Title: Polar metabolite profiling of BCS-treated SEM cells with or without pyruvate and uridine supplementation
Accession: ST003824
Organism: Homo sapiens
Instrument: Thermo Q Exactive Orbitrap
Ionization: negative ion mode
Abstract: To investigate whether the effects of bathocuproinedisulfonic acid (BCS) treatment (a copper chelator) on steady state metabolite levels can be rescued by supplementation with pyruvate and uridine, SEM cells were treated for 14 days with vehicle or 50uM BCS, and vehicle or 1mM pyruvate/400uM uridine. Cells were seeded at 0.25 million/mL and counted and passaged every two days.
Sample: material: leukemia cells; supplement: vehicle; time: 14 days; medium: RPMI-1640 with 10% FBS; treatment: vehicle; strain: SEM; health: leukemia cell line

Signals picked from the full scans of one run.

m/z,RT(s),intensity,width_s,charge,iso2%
235.170,531,1.0e5,30,-,-
424.054,531,7.3e4,9,-,-
114.056,531,6.6e4,29,-,-
422.144,531,6.1e4,4,-,-
387.018,531,5.6e4,6,-,-
430.112,531,5.6e4,6,-,-
155.108,531,5.4e4,7,-,-
448.122,532,1.3e5,7,-,-
269.212,532,5.8e4,29,-,-
439.148,532,8.1e5,9,1,3
88.040,532,8.1e5,10,-,-
124.007,532,6.8e5,6,-,-
80.965,532,6.0e5,42,-,-
71.014,532,5.9e5,10,-,-
347.026,532,4.8e5,25,1,-
199.170,532,4.3e5,32,-,-
92.047,532,2.9e5,9,-,-
245.030,532,2.6e5,12,-,-
256.095,532,2.3e5,9,-,-
427.053,532,2.0e5,12,-,-
426.070,532,2.0e5,9,-,-
197.022,532,1.9e5,7,-,-
408.046,532,1.9e5,9,-,-
425.086,532,1.7e5,15,-,-
292.072,532,1.3e5,9,-,-
410.045,532,1.1e5,7,1,-
183.013,532,8.6e4,17,-,-
103.040,532,7.7e4,26,-,-
405.048,532,7.2e4,7,-,-
172.958,532,7.1e4,24,-,-
191.039,532,7.0e4,7,-,-
242.176,532,7.0e4,27,-,-
303.035,532,6.0e4,10,-,-
168.984,532,5.9e4,18,-,-
445.044,532,5.3e4,4,-,-
171.006,534,1.0e6,9,-,-
318.096,534,6.2e5,9,1,-
106.996,534,2.3e5,32,-,-
157.087,534,2.1e5,32,-,-
116.983,534,1.7e5,36,-,-
242.080,534,1.6e5,9,-,-
96.977,534,1.5e5,29,-,-
130.999,534,1.5e5,27,-,-
341.073,534,1.3e5,6,-,-
382.062,534,1.1e5,10,-,-
144.030,534,1.0e5,29,-,-
146.025,534,1.0e5,29,-,-
127.076,534,8.9e4,32,-,-
458.902,534,8.5e4,12,-,-
363.056,534,7.2e4,4,-,-
424.089,534,5.7e4,12,-,-
349.059,535,7.1e5,5,-,-
348.062,535,2.2e5,4,-,-
278.998,535,1.9e5,4,-,-
389.033,535,1.8e5,6,-,-
339.057,535,1.5e5,9,-,-
615.183,535,1.1e5,7,1,-
347.043,535,9.0e4,6,-,-
431.120,535,7.8e4,6,-,-
319.048,535,7.4e4,4,-,-
389.053,535,6.7e4,10,-,-
102.020,535,6.5e5,32,-,-
390.036,535,4.6e5,12,-,-
218.031,535,3.8e5,47,-,-
392.052,535,3.7e5,7,-,-
151.040,535,2.5e5,32,-,-
432.024,535,2.1e5,6,-,-
361.022,535,1.6e5,4,-,-
366.040,535,1.2e5,10,-,-
372.031,535,1.2e5,6,-,-
409.062,535,1.2e5,13,-,-
303.465,535,1.1e5,4,-,-
409.008,535,1.1e5,4,-,-
346.046,535,7.8e4,6,-,-
273.092,535,7.4e4,13,-,-
223.046,535,7.1e4,6,-,-
227.165,535,7.1e4,4,-,-
461.075,535,6.8e4,6,-,-
280.983,535,6.5e4,9,-,-
412.046,535,6.4e4,3,-,-
338.016,535,6.4e4,6,-,-
449.074,535,6.3e4,4,-,-
557.143,537,1.0e5,7,-,-
382.984,537,6.7e4,14,-,-
356.031,537,6.1e4,10,-,-
498.041,537,5.8e4,13,-,-
201.021,537,5.6e5,4,-,-
664.119,537,4.5e5,10,1,-
357.027,537,4.4e5,7,-,-
533.059,537,3.7e5,24,-,-
392.064,537,3.4e5,7,-,-
383.985,537,3.3e5,12,-,-
265.147,537,1.7e5,4,-,-
327.033,537,1.5e5,6,-,-
381.110,537,1.5e5,7,-,-
408.006,537,1.3e5,13,-,-
608.161,538,2.9e5,6,1,-
436.025,538,7.7e4,10,-,-
438.022,538,6.1e4,9,1,-
365.036,538,1.2e6,10,-,-
353.993,538,1.1e6,6,1,-
182.009,538,8.8e5,10,-,-
432.127,538,6.5e5,9,1,-
350.049,538,4.9e5,4,-,-
126.003,538,2.7e5,6,-,-
607.938,538,2.6e5,9,-,-
261.149,538,2.5e5,4,-,-
260.992,540,1.4e5,6,-,-
543.060,540,1.3e5,33,-,-
487.200,540,1.1e5,32,-,-
419.010,540,8.1e4,34,-,-
536.077,540,5.7e4,32,-,-
364.991,540,1.2e6,3,1,-
570.999,540,8.0e5,4,1,-
381.981,540,7.6e5,10,-,-
551.069,540,3.0e5,7,-,-
271.004,541,9.1e5,7,1,-
499.049,541,9.0e4,9,-,-
457.089,541,5.4e4,18,-,-
501.215,541,4.2e5,4,-,-
520.034,542,5.9e4,15,-,-
323.024,542,5.8e4,12,-,-
234.991,543,7.0e5,14,-,-
220.179,543,6.7e5,4,-,-
489.068,543,4.0e5,4,-,-
387.066,543,3.3e5,4,-,-
506.038,544,5.6e4,16,-,-
322.021,544,8.9e5,13,-,-
454.157,545,1.2e5,18,-,-
386.113,545,7.5e4,31,-,-
456.086,546,5.4e5,13,-,-
174.733,547,8.5e5,9,-,-
72.993,547,7.0e5,21,-,-
376.005,547,4.5e5,18,-,-
522.087,548,4.2e5,9,1,-
534.077,548,6.0e4,28,-,-
175.315,549,9.2e5,10,-,-
121.029,549,8.4e5,9,-,-
257.981,549,7.6e5,4,-,-
390.036,549,4.9e5,4,-,-
346.058,550,1.5e5,12,-,-
377.005,550,7.0e4,22,-,-
565.036,550,6.7e5,4,-,-
549.057,550,6.3e5,28,-,-
333.067,550,4.3e5,4,-,-
277.145,552,4.4e5,4,-,-
272.089,553,7.0e5,15,-,-
557.059,555,4.2e5,4,-,-
434.970,555,3.4e5,4,-,-
437.020,556,5.6e5,7,-,-
389.013,556,7.6e5,29,1,-
364.991,556,6.3e5,6,1,-
570.998,556,5.6e5,7,-,-
333.068,556,4.2e5,4,-,-
354.065,556,4.1e5,22,1,-
550.059,556,2.8e5,21,-,-
542.062,556,2.7e5,4,-,-
409.042,557,6.1e4,4,-,-
663.105,557,5.9e4,13,-,-
395.009,557,5.5e4,4,-,-
73.029,557,8.7e5,6,-,-
332.075,557,7.2e5,40,-,-
540.053,557,2.4e5,12,-,-
131.046,559,1.2e6,10,-,-
220.179,559,4.5e5,4,-,-
535.075,559,3.8e5,31,-,-
259.984,559,3.5e5,4,-,-
662.103,560,3.1e5,10,-,-
339.959,560,2.0e5,12,-,-
529.085,562,1.0e5,21,1,-
566.043,562,2.2e5,4,-,-
571.054,563,3.1e5,19,-,-
587.026,563,1.7e5,4,-,-
257.981,565,1.2e6,3,-,-
364.991,565,9.9e5,6,1,9
570.999,565,7.4e5,6,-,-
347.044,565,4.2e5,6,-,-
259.985,565,2.4e5,6,-,-
260.992,565,1.5e5,6,-,-
541.022,565,1.4e5,6,-,-
362.052,565,1.1e5,9,-,-
346.044,565,9.4e4,6,-,-
379.069,565,8.6e4,9,-,-
362.993,565,8.2e4,22,-,-
277.056,565,7.4e5,7,-,-
175.042,565,7.3e5,4,-,-
394.051,565,4.4e5,15,-,-
88.004,565,3.9e5,101,-,-
154.999,565,3.6e5,6,-,-
170.009,565,3.1e5,15,-,-
392.036,565,2.6e5,8,-,-
98.967,565,2.2e5,72,-,-
381.025,565,1.9e5,4,-,-
262.017,566,1.8e5,9,-,-
595.011,566,1.2e5,12,1,-
234.158,566,1.1e5,4,-,-
563.986,566,8.2e4,13,-,-
336.072,566,7.6e4,4,-,-
335.079,566,7.2e4,43,-,-
341.107,566,6.5e4,6,-,-
